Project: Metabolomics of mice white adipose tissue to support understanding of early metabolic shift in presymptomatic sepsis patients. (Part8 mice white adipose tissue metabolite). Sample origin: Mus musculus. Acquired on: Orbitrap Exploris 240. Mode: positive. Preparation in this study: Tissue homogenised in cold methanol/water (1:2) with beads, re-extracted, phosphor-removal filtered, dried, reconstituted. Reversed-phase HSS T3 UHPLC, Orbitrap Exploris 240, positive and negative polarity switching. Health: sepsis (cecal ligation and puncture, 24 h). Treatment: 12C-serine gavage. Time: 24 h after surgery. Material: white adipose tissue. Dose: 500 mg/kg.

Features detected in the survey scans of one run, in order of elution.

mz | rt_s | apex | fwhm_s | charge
283.263 | 428 | 7.4e4 | 194 | -
255.158 | 428 | 7.1e4 | 17 | -
280.238 | 428 | 5.6e5 | 3 | -
184.133 | 428 | 2.7e5 | 4 | -
249.110 | 428 | 1.4e5 | 3 | -
149.096 | 428 | 1.4e5 | 7 | -
83.060 | 428 | 1.0e5 | 103 | -
128.071 | 428 | 9.9e4 | 85 | -
327.008 | 428 | 8.8e4 | 11 | -
460.780 | 428 | 8.6e4 | 55 | -
335.134 | 429 | 6.1e5 | 3 | -
229.143 | 429 | 5.2e5 | 3 | -
301.162 | 429 | 3.2e5 | 3 | -
269.136 | 429 | 3.0e5 | 4 | -
277.141 | 429 | 2.5e5 | 3 | -
128.107 | 429 | 1.9e5 | 11 | -
382.837 | 429 | 1.6e5 | 39 | -
380.191 | 429 | 1.5e5 | 3 | -
322.915 | 429 | 1.4e5 | 58 | -
72.081 | 429 | 1.3e5 | 47 | -
199.133 | 429 | 9.5e4 | 16 | -
246.170 | 429 | 8.6e4 | 6 | -
241.141 | 430 | 5.8e5 | 4 | -
97.065 | 430 | 1.9e5 | 19 | -
430.301 | 430 | 1.3e5 | 4 | -
119.085 | 430 | 1.3e5 | 11 | -
808.133 | 430 | 1.2e5 | 5 | -
187.133 | 430 | 1.2e5 | 7 | -
208.131 | 430 | 1.2e5 | 4 | -
146.118 | 430 | 9.8e4 | 9 | -
177.090 | 430 | 8.4e4 | 3 | -
279.101 | 430 | 7.4e4 | 12 | -
378.813 | 430 | 6.8e4 | 33 | -
321.131 | 430 | 6.3e5 | 3 | -
169.122 | 430 | 4.7e5 | 6 | -
191.104 | 430 | 4.5e5 | 4 | -
168.138 | 430 | 3.3e5 | 5 | -
81.070 | 430 | 2.8e5 | 5 | -
186.149 | 430 | 2.7e5 | 5 | -
299.149 | 430 | 2.4e5 | 3 | -
165.076 | 430 | 1.9e5 | 3 | -
113.096 | 430 | 1.9e5 | 5 | -
205.988 | 430 | 1.2e5 | 12 | -
135.080 | 430 | 1.2e5 | 3 | -
333.300 | 430 | 9.7e4 | 158 | -
163.039 | 430 | 8.7e4 | 3 | -
298.877 | 430 | 7.2e4 | 33 | -
599.380 | 431 | 5.9e5 | 3 | 2
163.075 | 431 | 2.5e5 | 5 | -
98.096 | 431 | 8.1e4 | 11 | -
197.117 | 432 | 1.4e5 | 15 | -
288.181 | 432 | 9.8e4 | 3 | -
205.086 | 432 | 7.7e4 | 6 | -
96.044 | 432 | 5.9e4 | 5 | -
621.393 | 432 | 4.6e5 | 3 | 2
228.149 | 432 | 4.2e5 | 2 | -
99.080 | 432 | 1.4e5 | 9 | -
141.102 | 432 | 1.1e5 | 78 | -
450.825 | 432 | 7.5e4 | 19 | -
152.107 | 432 | 7.4e4 | 3 | -
643.406 | 433 | 4.2e5 | 3 | 2
117.091 | 433 | 3.4e5 | 5 | -
434.275 | 433 | 2.9e5 | 3 | -
207.159 | 433 | 2.8e5 | 5 | -
139.112 | 433 | 1.3e5 | 13 | -
121.101 | 433 | 1.2e5 | 17 | -
236.072 | 433 | 9.0e4 | 72 | -
329.005 | 433 | 7.0e4 | 5 | -
135.102 | 433 | 6.9e4 | 10 | -
273.167 | 434 | 6.3e5 | 5 | -
233.115 | 434 | 3.6e5 | 3 | -
665.420 | 434 | 3.3e5 | 3 | 2
145.101 | 434 | 2.2e5 | 3 | -
175.133 | 434 | 1.2e5 | 5 | -
180.102 | 434 | 1.1e5 | 5 | -
267.925 | 434 | 8.1e4 | 18 | -
255.122 | 434 | 7.6e4 | 5 | -
149.961 | 434 | 6.5e4 | 4 | -
687.433 | 434 | 2.4e5 | 3 | -
235.154 | 434 | 2.0e5 | 5 | -
239.126 | 434 | 1.2e5 | 12 | -
257.137 | 434 | 1.1e5 | 5 | -
295.152 | 434 | 8.0e4 | 4 | -
233.175 | 434 | 7.4e4 | 5 | -
121.050 | 435 | 5.1e5 | 3 | -
127.015 | 435 | 5.0e5 | 3 | -
101.060 | 435 | 3.9e5 | 6 | -
98.984 | 435 | 3.0e5 | 3 | -
131.107 | 435 | 1.6e5 | 5 | -
258.133 | 435 | 1.0e5 | 3 | -
297.204 | 435 | 8.3e4 | 6 | -
181.122 | 436 | 1.6e5 | 18 | -
336.165 | 436 | 5.1e5 | 3 | -
181.071 | 436 | 3.2e5 | 3 | -
163.060 | 436 | 2.9e5 | 3 | -
193.122 | 436 | 2.3e5 | 3 | -
279.159 | 436 | 9.6e4 | 13 | -
189.112 | 437 | 6.0e5 | 5 | -
93.070 | 437 | 4.8e5 | 3 | -
202.144 | 437 | 4.6e5 | 3 | -
